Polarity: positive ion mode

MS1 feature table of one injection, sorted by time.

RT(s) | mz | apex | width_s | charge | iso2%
875 | 453.805 | 6.1e0 | 5 | - | -
875 | 101.506 | 1.1e1 | 11 | - | -
876 | 182.973 | 3.7e1 | 6 | - | -
877 | 539.197 | 3.0e1 | 5 | - | -
877 | 466.439 | 1.1e1 | 6 | - | -
877 | 137.965 | 1.0e1 | 3 | - | -
877 | 552.554 | 9.1e0 | 6 | - | -
877 | 678.708 | 6.1e0 | 4 | - | -
878 | 256.273 | 2.2e1 | 8 | - | -
878 | 223.996 | 2.5e1 | 4 | - | -
878 | 165.994 | 1.7e1 | 6 | - | -
878 | 449.264 | 1.4e1 | 5 | - | -
878 | 487.376 | 7.1e0 | 3 | - | -
879 | 101.013 | 1.1e1 | 7 | - | -
879 | 570.472 | 6.1e0 | 4 | - | -
879 | 112.520 | 3.2e1 | 19 | - | -
879 | 480.473 | 1.2e1 | 6 | - | -
879 | 592.559 | 7.1e0 | 4 | - | -
880 | 314.283 | 1.3e1 | 6 | - | -
880 | 101.972 | 7.1e0 | 5 | - | -
880 | 101.007 | 6.1e0 | 4 | - | -
881 | 256.918 | 1.5e1 | 3 | - | -
881 | 113.966 | 1.0e1 | 7 | - | -
881 | 596.525 | 5.1e0 | 6 | - | -
881 | 207.021 | 4.1e0 | 3 | - | -
881 | 528.332 | 4.1e0 | 4 | - | -
881 | 313.903 | 1.2e1 | 3 | - | -
881 | 485.295 | 1.1e1 | 10 | - | -
881 | 540.559 | 9.1e0 | 4 | - | -
881 | 453.789 | 7.8e0 | 4 | - | -
882 | 101.511 | 1.1e1 | 7 | - | -
882 | 146.980 | 9.1e0 | 5 | - | -
882 | 128.956 | 8.1e0 | 4 | - | -
882 | 182.969 | 3.2e1 | 5 | - | -
882 | 608.622 | 1.2e1 | 6 | - | -
882 | 639.137 | 1.2e1 | 7 | - | -
882 | 258.910 | 8.1e0 | 5 | - | -
883 | 541.216 | 2.5e1 | 4 | - | -
883 | 100.960 | 7.1e0 | 8 | - | -
883 | 145.960 | 2.6e1 | 9 | - | -
883 | 496.488 | 1.2e1 | 5 | - | -
883 | 520.473 | 1.1e1 | 4 | - | -
883 | 137.965 | 6.2e0 | 3 | - | -
883 | 530.470 | 5.1e0 | 6 | - | -
884 | 505.263 | 2.3e1 | 3 | - | -
884 | 674.668 | 7.1e0 | 5 | - | -
884 | 149.023 | 6.1e0 | 6 | - | -
884 | 112.959 | 5.1e0 | 4 | - | -
884 | 688.679 | 4.1e0 | 7 | - | -
884 | 166.996 | 3.0e0 | 4 | - | -
885 | 552.566 | 1.3e1 | 3 | - | -
885 | 602.581 | 1.2e1 | 8 | - | -
885 | 241.894 | 2.7e1 | 9 | - | -
885 | 641.126 | 1.3e1 | 4 | - | -
886 | 186.985 | 3.5e1 | 9 | - | -
886 | 112.519 | 3.4e1 | 4 | - | -
886 | 618.601 | 1.1e1 | 4 | - | -
886 | 685.121 | 5.1e0 | 3 | - | -
886 | 561.542 | 5.1e0 | 4 | - | -
886 | 624.647 | 1.4e1 | 2 | - | -
886 | 485.306 | 1.1e1 | 5 | - | -
886 | 509.490 | 5.1e0 | 4 | - | -
887 | 223.995 | 3.4e1 | 11 | - | -
887 | 101.014 | 1.0e1 | 5 | - | -
887 | 542.591 | 6.1e0 | 4 | - | -
888 | 636.643 | 1.1e1 | 4 | - | -
888 | 160.983 | 5.1e0 | 9 | - | -
888 | 270.103 | 1.9e1 | 11 | - | -
888 | 561.531 | 8.1e0 | 5 | - | -
888 | 587.540 | 5.1e0 | 4 | - | -
888 | 724.664 | 3.0e0 | 4 | - | -
889 | 115.971 | 2.3e1 | 6 | - | -
889 | 271.095 | 1.5e1 | 8 | - | -
889 | 588.577 | 1.1e1 | 5 | - | -
889 | 592.572 | 1.1e1 | 3 | - | -
890 | 466.452 | 8.1e0 | 5 | - | -
890 | 101.968 | 6.1e0 | 7 | - | -
890 | 466.274 | 2.5e1 | 8 | - | -
890 | 313.907 | 1.1e1 | 6 | - | -
890 | 102.130 | 1.0e1 | 7 | - | -
891 | 282.288 | 2.4e1 | 4 | - | -
891 | 635.628 | 5.1e0 | 4 | - | -
892 | 146.984 | 1.4e1 | 4 | - | -
892 | 632.632 | 1.0e1 | 5 | - | -
892 | 618.628 | 1.2e1 | 3 | - | -
893 | 128.960 | 8.1e0 | 6 | - | -
893 | 102.076 | 3.0e0 | 4 | - | -
893 | 142.992 | 2.7e1 | 4 | - | -
893 | 538.533 | 1.2e1 | 5 | - | -
893 | 156.986 | 1.0e1 | 5 | - | -
893 | 751.549 | 9.1e0 | 5 | - | -
893 | 494.472 | 8.1e0 | 4 | - | -
894 | 539.203 | 2.3e1 | 12 | - | -
894 | 113.521 | 7.1e0 | 3 | - | -
894 | 215.886 | 6.1e0 | 7 | - | -
894 | 448.279 | 2.0e1 | 4 | - | -
894 | 526.537 | 1.2e1 | 5 | - | -
894 | 272.888 | 9.1e0 | 5 | - | -
894 | 339.352 | 4.1e0 | 3 | - | -
895 | 101.512 | 2.3e1 | 3 | - | -
895 | 114.021 | 1.4e1 | 3 | - | -
895 | 560.534 | 1.1e1 | 6 | - | -
896 | 110.024 | 1.8e1 | 3 | - | -
896 | 507.275 | 1.7e1 | 12 | - | -
896 | 637.321 | 1.3e1 | 6 | - | -
896 | 170.101 | 4.6e0 | 4 | - | -
896 | 224.996 | 1.2e1 | 4 | - | -
896 | 509.503 | 1.1e1 | 6 | - | -
896 | 532.495 | 1.1e1 | 5 | - | -
897 | 512.527 | 1.6e1 | 8 | - | -
897 | 538.545 | 1.2e1 | 3 | - | -
897 | 504.456 | 6.1e0 | 5 | - | -
897 | 505.268 | 3.4e1 | 7 | - | -
898 | 313.909 | 1.6e1 | 5 | - | -
898 | 658.622 | 1.3e1 | 5 | - | -
898 | 160.980 | 8.1e0 | 4 | - | -
898 | 622.632 | 1.8e1 | 7 | - | -
898 | 619.612 | 1.4e1 | 4 | - | -
898 | 635.630 | 7.8e0 | 3 | - | -
898 | 111.867 | 5.1e0 | 6 | - | -
899 | 146.988 | 1.6e1 | 4 | - | -
899 | 580.580 | 1.6e1 | 7 | - | -
899 | 608.630 | 1.8e1 | 6 | - | -
899 | 311.258 | 1.7e1 | 3 | - | -
899 | 687.135 | 1.0e1 | 4 | - | -
899 | 125.978 | 1.0e1 | 5 | - | -
899 | 178.998 | 7.1e0 | 4 | - | -
899 | 242.890 | 5.1e0 | 3 | - | -
900 | 165.993 | 3.3e1 | 8 | - | -
900 | 113.963 | 1.1e1 | 4 | - | -
900 | 576.555 | 1.3e1 | 3 | - | -
900 | 558.518 | 8.1e0 | 7 | - | -
901 | 158.967 | 1.6e1 | 7 | - | -
901 | 546.494 | 1.1e1 | 4 | - | -
901 | 664.680 | 9.1e0 | 3 | - | -
901 | 665.659 | 7.1e0 | 5 | - | -
901 | 101.011 | 3.0e1 | 11 | - | -
901 | 453.798 | 1.9e1 | 9 | - | -
901 | 535.510 | 1.1e1 | 5 | - | -
901 | 602.568 | 8.1e0 | 4 | - | -
902 | 138.982 | 3.1e1 | 4 | - | -
902 | 102.127 | 1.5e1 | 12 | - | -
902 | 646.647 | 1.5e1 | 4 | - | -
902 | 466.439 | 1.3e1 | 5 | - | -
902 | 282.286 | 1.3e1 | 7 | - | -
902 | 544.516 | 1.1e1 | 6 | - | -
902 | 102.507 | 7.1e0 | 4 | - | -
902 | 494.834 | 1.7e1 | 3 | - | -
902 | 635.640 | 1.2e1 | 5 | - | -
903 | 508.504 | 2.1e1 | 6 | - | -
903 | 565.555 | 1.5e1 | 3 | - | -
903 | 552.565 | 1.8e1 | 4 | - | -
903 | 137.970 | 1.7e1 | 13 | - | -
903 | 113.516 | 1.5e1 | 5 | - | -
904 | 505.252 | 2.1e1 | 7 | - | -
904 | 156.995 | 1.9e1 | 5 | - | -
904 | 496.492 | 1.7e1 | 5 | - | -
904 | 604.603 | 1.5e1 | 5 | - | -
904 | 149.027 | 9.1e0 | 6 | - | -
904 | 131.535 | 8.1e0 | 8 | - | -
905 | 338.347 | 2.9e1 | 4 | - | -
905 | 594.593 | 2.3e1 | 6 | - | -
905 | 496.501 | 1.9e1 | 4 | - | -
905 | 506.487 | 1.3e1 | 3 | - | -
905 | 244.891 | 2.4e1 | 5 | - | -
905 | 596.621 | 2.1e1 | 4 | - | -
905 | 554.565 | 1.6e1 | 4 | - | -
905 | 568.595 | 1.6e1 | 6 | - | -
905 | 624.658 | 1.5e1 | 5 | - | -
906 | 594.603 | 1.8e1 | 3 | - | -
906 | 634.627 | 1.8e1 | 4 | - | -
906 | 101.971 | 1.1e1 | 7 | - | -
906 | 465.269 | 1.9e1 | 7 | - | -
906 | 534.515 | 1.8e1 | 10 | - | -
906 | 546.510 | 1.7e1 | 7 | - | -
906 | 146.993 | 1.7e1 | 5 | - | -
906 | 563.533 | 1.0e1 | 5 | - | -
906 | 126.964 | 6.1e0 | 3 | - | -
906 | 149.021 | 6.1e0 | 4 | - | -
907 | 117.964 | 2.9e1 | 26 | - | -
907 | 562.549 | 2.2e1 | 5 | - | -
907 | 588.557 | 1.6e1 | 8 | - | -
907 | 616.591 | 1.1e1 | 7 | - | -
907 | 111.127 | 1.1e1 | 4 | - | -
907 | 102.013 | 7.1e0 | 5 | - | -
907 | 578.220 | 4.1e0 | 3 | - | -
907 | 313.281 | 3.8e1 | 5 | - | -
907 | 142.995 | 3.1e1 | 8 | - | -
907 | 453.790 | 2.9e1 | 5 | - | -
907 | 522.517 | 2.7e1 | 8 | - | -
907 | 684.657 | 9.1e0 | 5 | - | -
907 | 111.279 | 8.7e0 | 9 | - | -
907 | 654.679 | 7.1e0 | 5 | - | -
907 | 112.971 | 5.1e0 | 5 | - | -
908 | 256.923 | 2.7e1 | 5 | - | -
908 | 518.479 | 1.6e1 | 6 | - | -
908 | 612.531 | 6.1e0 | 6 | - | -
908 | 156.997 | 2.3e1 | 6 | - | -
908 | 163.991 | 9.0e0 | 3 | - | -
909 | 620.618 | 2.5e1 | 10 | - | -
